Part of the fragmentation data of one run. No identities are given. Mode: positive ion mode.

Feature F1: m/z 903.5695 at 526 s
strong (>30%): 575.2610 591.2590 592.2615 623.2853 901.5868 903.5688
medium (5-30%): 606.2819 607.2599 624.2899 661.3023

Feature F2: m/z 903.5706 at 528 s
strong (>30%): 591.2599 592.2612 623.2870 901.5894 903.5684
medium (5-30%): 563.2624 575.2664 607.2605 624.2900 661.3004

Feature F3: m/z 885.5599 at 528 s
strong (>30%): 885.5576
medium (5-30%): 515.2440 575.2625 576.2705
weak (<5%): 459.2151 591.2452 608.2651 609.2678 825.5172 883.5331

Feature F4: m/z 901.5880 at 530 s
strong (>30%): 591.2610 592.2634 623.2874 901.5899
medium (5-30%): 559.2380 575.2646 607.2593 624.2867 661.3046 869.5634

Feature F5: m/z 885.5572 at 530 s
strong (>30%): 885.5573
medium (5-30%): 515.2454 575.2649 576.2717
weak (<5%): 516.2357 593.2747 607.2612 609.2651 825.5347 826.5361

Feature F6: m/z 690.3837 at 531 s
strong (>30%): 652.4084 653.4097 654.4087 688.3860 690.3841
medium (5-30%): 616.4323 655.4103 656.4094 687.6102 688.6180

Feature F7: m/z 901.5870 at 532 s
strong (>30%): 591.2612 592.2601 623.2875 901.5870
medium (5-30%): 563.2626 575.2678 607.2559 624.2839 625.2692 661.3060

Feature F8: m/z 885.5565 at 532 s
strong (>30%): 885.5573
medium (5-30%): 515.2470 575.2639
weak (<5%): 547.2656 576.2731 591.2586 607.2572 609.2773 611.2382 825.5397

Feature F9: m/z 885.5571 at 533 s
strong (>30%): 885.5573
medium (5-30%): 575.2637
weak (<5%): 515.2420 531.2352 547.2631 576.2692 591.2606 607.2495 609.2692 869.5709

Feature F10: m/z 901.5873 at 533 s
strong (>30%): 591.2587 592.2635 623.2852 901.5869
medium (5-30%): 563.2645 575.2634 607.2584 624.2875 625.2704 627.2350

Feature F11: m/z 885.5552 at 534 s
strong (>30%): 885.5568
medium (5-30%): 575.2648 609.2692
weak (<5%): 515.2462 576.2692 591.2590 608.2598 610.2773 825.5375 826.5411

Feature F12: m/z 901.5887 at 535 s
strong (>30%): 591.2592 592.2618 623.2856 901.5883
medium (5-30%): 563.2618 575.2620 624.2895 627.2343 869.5651 870.5679

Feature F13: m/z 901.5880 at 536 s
strong (>30%): 591.2593 592.2607 623.2819 901.5901
medium (5-30%): 563.2628 622.2793 624.2885 625.2690 627.2374 869.5662

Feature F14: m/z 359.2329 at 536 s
strong (>30%): 359.2318

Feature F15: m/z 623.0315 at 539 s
strong (>30%): 477.9837 540.0044 623.0326
medium (5-30%): 331.9455 393.9649 413.9710 455.9846 475.9925 558.0144 620.5432

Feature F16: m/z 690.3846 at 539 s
strong (>30%): 652.4082 653.4138 654.4064 655.4102 688.3846 690.3820
medium (5-30%): 656.4084 687.4972 687.6130 688.6152

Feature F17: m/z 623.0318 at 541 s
strong (>30%): 477.9850 540.0050 620.5411 623.0334
medium (5-30%): 393.9638 413.9707 455.9845 475.9868 541.0086 558.0135

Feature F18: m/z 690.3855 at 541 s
strong (>30%): 652.4107 653.4109 654.4086 688.3848 690.3847
medium (5-30%): 616.4283 655.4044 656.4086 687.4930 688.6158

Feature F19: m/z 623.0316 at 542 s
strong (>30%): 477.9836 540.0029 620.5365 623.0303
medium (5-30%): 393.9641 413.9725 415.9712 455.9859 475.9880 558.0139

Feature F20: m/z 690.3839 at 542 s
strong (>30%): 652.4083 653.4103 654.4064 688.3888 690.3849
medium (5-30%): 655.4107 656.4048 687.4927 687.6079 688.6198

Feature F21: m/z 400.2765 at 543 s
strong (>30%): 400.2768
medium (5-30%): 123.0136 197.0574 364.3151

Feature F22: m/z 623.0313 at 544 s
strong (>30%): 477.9840 540.0046 558.0153 623.0310
medium (5-30%): 393.9638 415.9692 455.9867 475.9899 541.0083 620.5379

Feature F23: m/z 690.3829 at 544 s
strong (>30%): 652.4092 653.4130 654.4033 687.6109 688.3865 688.6177 690.3822
medium (5-30%): 616.4335 655.4093 688.4908

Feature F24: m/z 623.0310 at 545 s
strong (>30%): 477.9859 540.0026 558.0157 623.0316
medium (5-30%): 393.9638 413.9708 415.9628 455.9837 475.9884 620.5369

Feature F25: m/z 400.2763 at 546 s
strong (>30%): 400.2754
medium (5-30%): 137.0339 311.2809 364.3144

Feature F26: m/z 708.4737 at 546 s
strong (>30%): 380.1753 416.1521 672.4948 706.5830 708.4719
medium (5-30%): 382.1709 418.1478 630.4804 673.4977 674.4899

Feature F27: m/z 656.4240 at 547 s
strong (>30%): 618.4476 619.4512 620.4493 654.4235
medium (5-30%): 283.2548 621.4480 654.5268 656.4258
weak (<5%): 311.2847 622.4620

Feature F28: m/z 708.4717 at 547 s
strong (>30%): 380.1735 416.1523 672.4944 673.4952 706.5805 708.4731
medium (5-30%): 381.1780 382.1697 418.1495 674.4988

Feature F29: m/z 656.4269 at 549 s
strong (>30%): 618.4475 619.4520 620.4499 654.4230
medium (5-30%): 311.2839 621.4556 622.4631 654.5403 654.5943 656.4224

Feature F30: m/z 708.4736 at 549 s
strong (>30%): 380.1736 416.1512 672.4976 673.4987 674.5009 706.5782 708.4718
medium (5-30%): 381.1802 382.1735 418.1524

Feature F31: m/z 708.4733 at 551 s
strong (>30%): 380.1733 416.1522 672.4969 706.5842 708.4738
medium (5-30%): 381.1765 382.1706 418.1499 673.4984 674.4932

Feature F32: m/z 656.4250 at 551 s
strong (>30%): 618.4467 619.4485 620.4499 654.4227 656.4231
medium (5-30%): 283.2517 621.4556 622.4606 654.5269 654.5942

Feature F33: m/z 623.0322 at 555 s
strong (>30%): 477.9853 540.0040 623.0314
medium (5-30%): 393.9646 413.9705 415.9669 455.9848 475.9883 558.0151 620.5389

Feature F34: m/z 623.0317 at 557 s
strong (>30%): 477.9860 540.0034 558.0164 623.0317
medium (5-30%): 331.9441 393.9637 413.9723 415.9685 455.9848 475.9911

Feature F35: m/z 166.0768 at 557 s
strong (>30%): 124.0610
medium (5-30%): 83.0281 107.0326 123.0621 125.0523 148.0640
weak (<5%): 132.0420

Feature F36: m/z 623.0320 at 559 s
strong (>30%): 477.9851 540.0046 623.0314
medium (5-30%): 331.9453 393.9633 413.9708 415.9669 455.9831 475.9900 558.0143

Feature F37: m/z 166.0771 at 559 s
strong (>30%): 124.0608
medium (5-30%): 83.0275 107.0315 108.0391 121.0517 123.0526 125.0440 125.0625 148.0634 166.0804

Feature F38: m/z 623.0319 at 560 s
strong (>30%): 477.9846 540.0047 623.0314
medium (5-30%): 331.9454 393.9643 413.9723 415.9666 455.9822 475.9902 558.0148

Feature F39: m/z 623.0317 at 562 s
strong (>30%): 477.9851 540.0042 623.0317
medium (5-30%): 331.9443 393.9642 413.9723 415.9669 455.9828 475.9901 558.0162

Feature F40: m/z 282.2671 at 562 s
strong (>30%): 240.2543
medium (5-30%): 81.0374 83.0538 97.0716 134.0729 156.1544 199.0795 238.2341 241.2592 280.2463

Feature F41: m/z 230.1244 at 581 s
strong (>30%): 124.0602 230.1238
medium (5-30%): 107.0322 116.9261 118.9403 120.9399 125.0615 128.9390 148.0661 149.0605

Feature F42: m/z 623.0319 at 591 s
strong (>30%): 477.9856 540.0047 558.0153 623.0317
medium (5-30%): 331.9448 393.9644 413.9709 415.9675 455.9831 475.9898

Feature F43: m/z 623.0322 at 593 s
strong (>30%): 477.9859 540.0043 558.0152 623.0320
medium (5-30%): 331.9444 393.9643 413.9713 415.9672 455.9833 475.9894

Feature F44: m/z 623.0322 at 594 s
strong (>30%): 477.9854 540.0046 623.0317
medium (5-30%): 331.9447 393.9636 413.9708 415.9664 455.9834 475.9899 558.0156

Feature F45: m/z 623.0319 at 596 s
strong (>30%): 477.9861 540.0042 623.0320
medium (5-30%): 331.9447 393.9639 413.9725 415.9664 455.9831 475.9906 558.0151

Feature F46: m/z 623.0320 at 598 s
strong (>30%): 477.9858 540.0043 623.0323
medium (5-30%): 331.9445 393.9641 413.9715 415.9668 455.9832 475.9900 558.0157

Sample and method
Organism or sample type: Moorena bouillonii
MS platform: impact HD
Setting: Guam
Material: cyanobacterial biomass
Shrimp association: shrimp
Extract: dichloromethane-methanol (2:1)
Latitude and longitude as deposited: 13.44 N, 144.64 E
Project: Moorena bouillonii extracts
Tags: Cyanobacterium, Moorena bouillonii
